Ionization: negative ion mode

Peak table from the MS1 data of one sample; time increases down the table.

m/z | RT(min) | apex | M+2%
727.257 | 4.00 | 3.2e1 | -
793.189 | 4.00 | 2.9e1 | -
447.062 | 4.00 | 2.8e1 | -
295.091 | 4.00 | 2.3e1 | -
740.209 | 4.00 | 1.6e1 | -
783.231 | 4.00 | 1.0e1 | -
325.101 | 4.01 | 5.7e1 | -
428.017 | 4.01 | 5.2e1 | -
295.084 | 4.01 | 1.9e1 | -
191.037 | 4.02 | 3.3e1 | -
652.288 | 4.02 | 1.2e1 | -
533.063 | 4.03 | 2.9e1 | -
651.269 | 4.03 | 2.1e1 | -
146.941 | 4.03 | 9.9e0 | -
193.054 | 4.03 | 6.9e1 | -
153.098 | 4.03 | 6.0e1 | -
161.050 | 4.03 | 4.4e1 | -
748.255 | 4.03 | 1.3e1 | -
649.256 | 4.04 | 6.3e1 | -
651.099 | 4.04 | 2.8e1 | -
183.018 | 4.04 | 1.2e1 | -
195.072 | 4.05 | 4.3e1 | -
307.091 | 4.05 | 3.1e1 | -
103.926 | 4.05 | 1.0e1 | -
879.340 | 4.06 | 3.6e1 | -
681.253 | 4.08 | 3.6e1 | -
683.249 | 4.09 | 1.0e1 | -
385.122 | 4.10 | 3.6e1 | -
178.987 | 4.10 | 1.1e1 | -
102.953 | 4.12 | 2.4e1 | -
741.230 | 4.13 | 2.5e1 | -
146.942 | 4.13 | 1.0e1 | -
112.989 | 4.13 | 9.1e0 | -
199.106 | 4.14 | 2.9e1 | -
653.301 | 4.14 | 8.1e0 | -
576.134 | 4.14 | 1.3e1 | -
115.926 | 4.14 | 1.1e1 | -
1297.337 | 4.15 | 1.7e1 | -
1395.267 | 4.16 | 3.3e1 | -
567.651 | 4.16 | 2.2e1 | -
223.068 | 4.16 | 2.0e1 | -
206.983 | 4.16 | 1.6e1 | -
134.993 | 4.16 | 1.6e1 | -
657.174 | 4.17 | 3.6e1 | -
657.684 | 4.17 | 2.2e1 | -
1394.281 | 4.17 | 1.7e1 | -
567.637 | 4.17 | 1.7e1 | -
578.113 | 4.17 | 6.1e0 | -
1359.358 | 4.18 | 4.6e1 | -
103.923 | 4.18 | 1.5e1 | -
462.133 | 4.19 | 2.1e1 | -
205.054 | 4.19 | 9.1e0 | -
467.992 | 4.19 | 9.1e0 | -
719.214 | 4.19 | 6.1e0 | -
389.139 | 4.20 | 3.5e1 | -
133.018 | 4.20 | 3.3e1 | -
163.045 | 4.20 | 3.2e1 | -
209.051 | 4.21 | 7.1e1 | -
152.051 | 4.21 | 1.8e1 | -
650.273 | 4.21 | 1.4e1 | -
740.223 | 4.21 | 1.2e1 | -
696.260 | 4.21 | 9.1e0 | -
829.330 | 4.23 | 5.3e1 | -
389.128 | 4.25 | 6.3e1 | -
777.272 | 4.26 | 4.7e1 | -
649.272 | 4.26 | 2.4e1 | -
195.071 | 4.26 | 1.9e1 | -
777.261 | 4.27 | 6.0e1 | -
1187.313 | 4.27 | 4.6e1 | -
592.848 | 4.27 | 1.0e1 | -
262.076 | 4.28 | 4.8e1 | -
694.101 | 4.28 | 4.7e1 | -
649.272 | 4.28 | 2.4e1 | -
116.054 | 4.28 | 8.1e0 | -
610.165 | 4.29 | 4.7e1 | -
825.266 | 4.29 | 3.6e1 | -
113.028 | 4.29 | 3.6e1 | -
236.130 | 4.29 | 2.6e1 | -
536.964 | 4.29 | 2.1e1 | -
376.048 | 4.29 | 1.6e1 | -
130.087 | 4.29 | 1.4e1 | -
690.076 | 4.29 | 1.1e1 | -
335.052 | 4.30 | 7.0e1 | -
101.027 | 4.30 | 6.1e1 | -
161.048 | 4.30 | 4.8e1 | -
807.278 | 4.30 | 1.0e1 | -
965.291 | 4.30 | 9.1e0 | -
682.059 | 4.30 | 1.4e1 | -
358.040 | 4.30 | 1.2e1 | -
437.098 | 4.30 | 1.1e1 | -
409.091 | 4.30 | 1.1e1 | -
1361.400 | 4.31 | 2.2e1 | -
447.068 | 4.31 | 1.2e1 | -
1360.365 | 4.32 | 3.2e1 | -
664.226 | 4.32 | 1.1e1 | -
134.996 | 4.33 | 1.2e1 | -
813.339 | 4.33 | 8.1e0 | -
218.874 | 4.33 | 7.1e0 | -
684.069 | 4.33 | 6.1e0 | -
564.097 | 4.34 | 2.5e1 | -
162.984 | 4.34 | 1.4e1 | -
725.209 | 4.34 | 1.2e1 | -
943.354 | 4.35 | 4.3e1 | -
513.202 | 4.35 | 2.3e1 | -
681.107 | 4.35 | 1.2e1 | -
615.207 | 4.35 | 1.0e1 | -
777.275 | 4.36 | 5.2e1 | -
186.118 | 4.36 | 4.8e1 | -
723.241 | 4.36 | 6.1e0 | -
134.989 | 4.36 | 1.3e1 | -
146.940 | 4.36 | 1.3e1 | -
118.995 | 4.36 | 7.9e0 | -
852.146 | 4.37 | 3.6e1 | -
190.938 | 4.37 | 8.5e0 | -
591.172 | 4.38 | 6.8e1 | -
493.211 | 4.38 | 9.1e0 | -
878.180 | 4.38 | 7.5e0 | -
431.203 | 4.39 | 2.7e1 | -
530.113 | 4.40 | 3.7e1 | -
206.977 | 4.40 | 1.5e1 | -
162.891 | 4.40 | 7.6e0 | -
361.175 | 4.41 | 3.5e1 | -
403.109 | 4.42 | 2.6e1 | -
778.258 | 4.42 | 1.9e1 | -
218.877 | 4.42 | 9.1e0 | -
174.879 | 4.43 | 7.1e0 | -
827.289 | 4.43 | 6.1e0 | -
581.197 | 4.44 | 5.3e1 | -
510.201 | 4.44 | 4.4e1 | -
359.155 | 4.44 | 3.5e1 | -
447.058 | 4.44 | 7.3e0 | -
156.898 | 4.44 | 6.1e0 | -
620.144 | 4.45 | 2.0e1 | -
680.118 | 4.46 | 1.7e1 | -
306.084 | 4.46 | 1.6e1 | -
855.209 | 4.46 | 7.1e0 | -
162.990 | 4.46 | 1.3e1 | -
103.922 | 4.47 | 1.6e1 | -
809.266 | 4.47 | 6.1e0 | -
117.932 | 4.49 | 1.1e1 | -
100.936 | 4.52 | 7.6e0 | -
1025.295 | 4.52 | 6.5e1 | -
259.021 | 4.52 | 4.3e1 | -
152.898 | 4.52 | 3.6e1 | -
358.031 | 4.52 | 2.1e1 | -
345.910 | 4.52 | 2.0e1 | -
115.925 | 4.52 | 1.7e1 | -
752.024 | 4.52 | 1.0e1 | -
284.004 | 4.53 | 7.0e1 | -
495.075 | 4.53 | 5.6e1 | -
445.042 | 4.53 | 5.4e1 | -
463.057 | 4.53 | 4.2e1 | -
154.063 | 4.53 | 4.1e1 | -
993.097 | 4.53 | 3.9e1 | -
1487.133 | 4.53 | 3.7e1 | -
519.035 | 4.53 | 3.6e1 | -
627.948 | 4.53 | 3.6e1 | -
692.906 | 4.53 | 2.9e1 | -
344.904 | 4.53 | 1.9e1 | -
522.042 | 4.53 | 1.1e1 | -
529.983 | 4.54 | 4.9e1 | -
547.032 | 4.54 | 4.6e1 | -
753.225 | 4.54 | 2.8e1 | -
224.009 | 4.54 | 2.0e1 | -
841.325 | 4.54 | 1.5e1 | -
247.848 | 4.54 | 1.1e1 | -
514.198 | 4.55 | 2.1e1 | -
146.047 | 4.55 | 9.1e0 | -
491.047 | 4.56 | 1.8e1 | -
893.284 | 4.56 | 9.1e0 | -
501.158 | 4.57 | 2.3e1 | -
709.265 | 4.57 | 2.2e1 | -
487.125 | 4.57 | 1.5e1 | -
729.255 | 4.58 | 9.1e0 | -
755.241 | 4.59 | 1.7e1 | -
183.021 | 4.59 | 1.2e1 | -
645.146 | 4.61 | 6.6e1 | -
613.144 | 4.61 | 3.4e1 | -
580.937 | 4.61 | 2.7e1 | -
672.085 | 4.61 | 2.4e1 | -
178.979 | 4.61 | 9.4e0 | -
579.001 | 4.62 | 5.3e1 | -
695.092 | 4.62 | 3.6e1 | -
725.077 | 4.62 | 2.9e1 | -
893.185 | 4.62 | 2.2e1 | -
779.018 | 4.62 | 1.7e1 | -
862.354 | 4.62 | 1.6e1 | -
603.609 | 4.63 | 6.4e1 | -
695.106 | 4.63 | 4.3e1 | -
822.030 | 4.63 | 3.7e1 | -
718.084 | 4.63 | 2.1e1 | -
795.245 | 4.63 | 5.1e1 | -
861.329 | 4.63 | 2.7e1 | -
103.921 | 4.63 | 1.4e1 | -
775.067 | 4.63 | 1.0e1 | -
781.301 | 4.64 | 5.9e1 | -
667.265 | 4.64 | 4.2e1 | -
183.023 | 4.65 | 1.5e1 | -
648.083 | 4.66 | 7.5e0 | -
649.253 | 4.67 | 2.6e1 | -
